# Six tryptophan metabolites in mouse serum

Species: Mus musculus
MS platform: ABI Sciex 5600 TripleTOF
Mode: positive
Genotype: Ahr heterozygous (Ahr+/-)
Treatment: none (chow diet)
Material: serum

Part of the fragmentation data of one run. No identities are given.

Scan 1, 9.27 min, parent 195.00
67.058 [17%] | 77.039 [18%] | 109.098 [44%] | 121.026 [52%] | 121.033 [11%] | 132.911 [12%] | 135.040 [36%] | 163.073 [100%]

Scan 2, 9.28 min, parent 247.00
55.054 [7%] | 83.083 [6%] | 107.094 [3%] | 125.095 [12%] | 143.075 [14%] | 171.103 [27%] | 229.144 [100%]

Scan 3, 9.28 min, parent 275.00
86.007 [5%] | 116.050 [12%] | 132.011 [11%] | 144.044 [100%]

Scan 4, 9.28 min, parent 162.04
70.066 [15%] | 73.028 [100%] | 116.067 [29%] | 116.076 [6%] | 133.066 [7%] | 147.100 [4%]

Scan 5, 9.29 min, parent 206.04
160.077 [33%] | 160.096 [50%] | 160.104 [100%] | 189.075 [72%]

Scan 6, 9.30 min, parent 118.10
55.933 [22%] | 56.943 [7%] | 58.065 [90%] | 59.072 [26%] | 71.928 [25%] | 72.936 [100%] | 76.932 [3%] | 89.942 [13%]

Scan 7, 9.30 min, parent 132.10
55.933 [11%] | 56.937 [7%] | 62.928 [35%] | 71.928 [35%] | 72.936 [75%] | 73.937 [54%] | 88.954 [3%] | 89.935 [8%] | 90.903 [100%] | 90.941 [49%] | 103.955 [9%] | 113.961 [15%]

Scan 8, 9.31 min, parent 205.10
128.061 [79%] | 145.097 [85%] | 148.932 [86%] | 149.023 [100%]

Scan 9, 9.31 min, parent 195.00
77.036 [9%] | 79.058 [19%] | 81.068 [28%] | 111.078 [11%] | 121.063 [46%] | 136.049 [12%] | 159.117 [26%] | 163.069 [40%] | 163.077 [100%] | 167.064 [54%]

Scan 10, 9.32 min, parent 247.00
55.052 [5%] | 55.059 [3%] | 69.072 [14%] | 79.053 [6%] | 97.100 [9%] | 110.068 [2%] | 125.094 [21%] | 143.114 [7%] | 171.103 [27%] | 173.070 [5%] | 201.078 [12%] | 227.171 [9%] | 229.142 [100%]

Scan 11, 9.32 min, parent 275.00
86.004 [6%] | 116.049 [11%] | 132.011 [10%] | 144.043 [100%]

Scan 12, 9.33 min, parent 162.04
70.066 [19%] | 73.028 [100%] | 116.069 [38%] | 134.065 [27%] | 146.091 [10%]

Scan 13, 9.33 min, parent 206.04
73.031 [89%] | 92.057 [100%] | 120.976 [57%]

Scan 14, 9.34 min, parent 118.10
55.933 [20%] | 56.048 [2%] | 56.941 [3%] | 58.064 [100%] | 59.074 [22%] | 59.929 [4%] | 61.928 [2%] | 71.928 [35%] | 72.936 [83%] | 76.929 [6%] | 89.940 [23%]

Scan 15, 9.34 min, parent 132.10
55.932 [23%] | 55.943 [7%] | 56.934 [19%] | 62.927 [35%] | 71.930 [22%] | 72.929 [22%] | 72.935 [54%] | 73.938 [52%] | 86.095 [4%] | 89.938 [42%] | 90.903 [100%] | 90.940 [8%] | 103.953 [39%] | 113.951 [20%]

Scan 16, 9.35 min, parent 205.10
72.938 [35%] | 130.921 [31%] | 131.091 [16%] | 149.025 [100%]

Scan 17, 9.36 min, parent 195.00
93.070 [18%] | 95.050 [6%] | 107.088 [13%] | 121.060 [34%] | 135.121 [22%] | 136.047 [22%] | 163.073 [40%] | 177.091 [100%] | 177.129 [42%]

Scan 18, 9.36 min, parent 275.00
81.065 [2%] | 89.033 [2%] | 116.048 [12%] | 132.015 [12%] | 144.044 [100%] | 257.140 [3%]

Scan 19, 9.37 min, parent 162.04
70.066 [16%] | 73.028 [100%] | 116.071 [44%] | 117.048 [5%] | 144.070 [4%] | 146.093 [3%]

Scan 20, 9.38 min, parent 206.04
73.028 [100%]

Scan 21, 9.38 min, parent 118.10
55.934 [10%] | 58.065 [100%] | 59.075 [22%] | 59.926 [2%] | 71.930 [25%] | 72.937 [76%] | 89.941 [25%]

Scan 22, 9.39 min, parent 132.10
55.935 [34%] | 58.066 [3%] | 61.931 [3%] | 61.938 [9%] | 62.928 [39%] | 71.930 [31%] | 72.928 [22%] | 72.938 [58%] | 73.939 [88%] | 89.943 [25%] | 90.903 [100%] | 90.941 [30%] | 103.952 [8%] | 103.960 [17%] | 113.957 [20%] | 114.969 [20%]

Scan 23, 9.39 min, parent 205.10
91.055 [12%] | 115.055 [40%] | 118.974 [41%] | 149.025 [61%] | 149.090 [31%] | 177.083 [100%]

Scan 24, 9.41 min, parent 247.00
55.053 [12%] | 67.056 [7%] | 97.102 [7%] | 124.086 [11%] | 125.098 [23%] | 143.071 [5%] | 159.113 [11%] | 171.099 [13%] | 171.118 [3%] | 187.150 [15%] | 229.119 [14%] | 229.142 [100%]

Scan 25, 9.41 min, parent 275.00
69.072 [3%] | 83.085 [10%] | 111.079 [2%] | 116.049 [9%] | 119.086 [8%] | 132.012 [20%] | 144.043 [100%] | 155.081 [9%] | 157.084 [5%] | 212.158 [3%] | 257.152 [18%]

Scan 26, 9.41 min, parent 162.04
55.937 [7%] | 70.063 [16%] | 73.029 [100%] | 91.054 [2%] | 116.070 [38%] | 133.905 [6%] | 134.062 [6%] | 134.074 [3%] | 146.100 [20%] | 147.102 [9%]

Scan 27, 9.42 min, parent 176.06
160.109 [100%]

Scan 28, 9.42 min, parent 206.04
73.030 [100%] | 79.015 [69%] | 135.080 [91%] | 188.037 [53%]

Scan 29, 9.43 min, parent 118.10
55.934 [29%] | 56.941 [7%] | 57.889 [3%] | 58.065 [100%] | 59.073 [28%] | 59.930 [2%] | 61.930 [2%] | 71.928 [32%] | 72.937 [77%] | 89.937 [15%]

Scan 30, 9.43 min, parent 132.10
55.936 [50%] | 62.928 [96%] | 71.927 [47%] | 72.936 [100%] | 73.937 [64%] | 86.099 [6%] | 89.938 [26%] | 89.943 [26%] | 90.902 [98%] | 90.941 [65%] | 113.955 [29%]

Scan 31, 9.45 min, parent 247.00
55.052 [5%] | 55.061 [3%] | 115.048 [4%] | 125.064 [4%] | 125.096 [7%] | 171.102 [10%] | 229.114 [4%] | 229.147 [100%]

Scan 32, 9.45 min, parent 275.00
116.044 [11%] | 144.043 [100%]

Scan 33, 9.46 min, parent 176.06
55.938 [100%]

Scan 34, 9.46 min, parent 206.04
55.934 [25%] | 117.056 [54%] | 146.887 [100%] | 164.909 [42%] | 188.033 [23%]

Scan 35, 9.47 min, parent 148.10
61.928 [100%]

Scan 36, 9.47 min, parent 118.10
55.933 [24%] | 56.942 [6%] | 58.066 [94%] | 59.073 [34%] | 71.929 [41%] | 72.937 [100%] | 76.929 [3%] | 76.933 [2%] | 89.937 [22%]

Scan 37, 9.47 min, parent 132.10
55.934 [4%] | 56.932 [13%] | 62.930 [31%] | 62.980 [3%] | 71.929 [30%] | 72.934 [73%] | 73.939 [46%] | 89.941 [21%] | 90.903 [100%] | 90.931 [6%] | 90.940 [6%] | 103.958 [3%] | 104.049 [3%] | 113.956 [14%]

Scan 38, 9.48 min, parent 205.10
79.056 [8%] | 84.008 [16%] | 115.060 [9%] | 118.064 [38%] | 130.932 [100%] | 132.078 [40%] | 149.027 [53%] | 163.109 [11%] | 188.073 [60%]

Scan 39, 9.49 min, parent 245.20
185.908 [100%]

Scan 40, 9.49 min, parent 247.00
55.054 [9%] | 83.087 [3%] | 97.099 [7%] | 120.079 [3%] | 125.092 [3%] | 125.102 [9%] | 153.087 [3%] | 171.100 [24%] | 171.107 [4%] | 229.145 [100%]
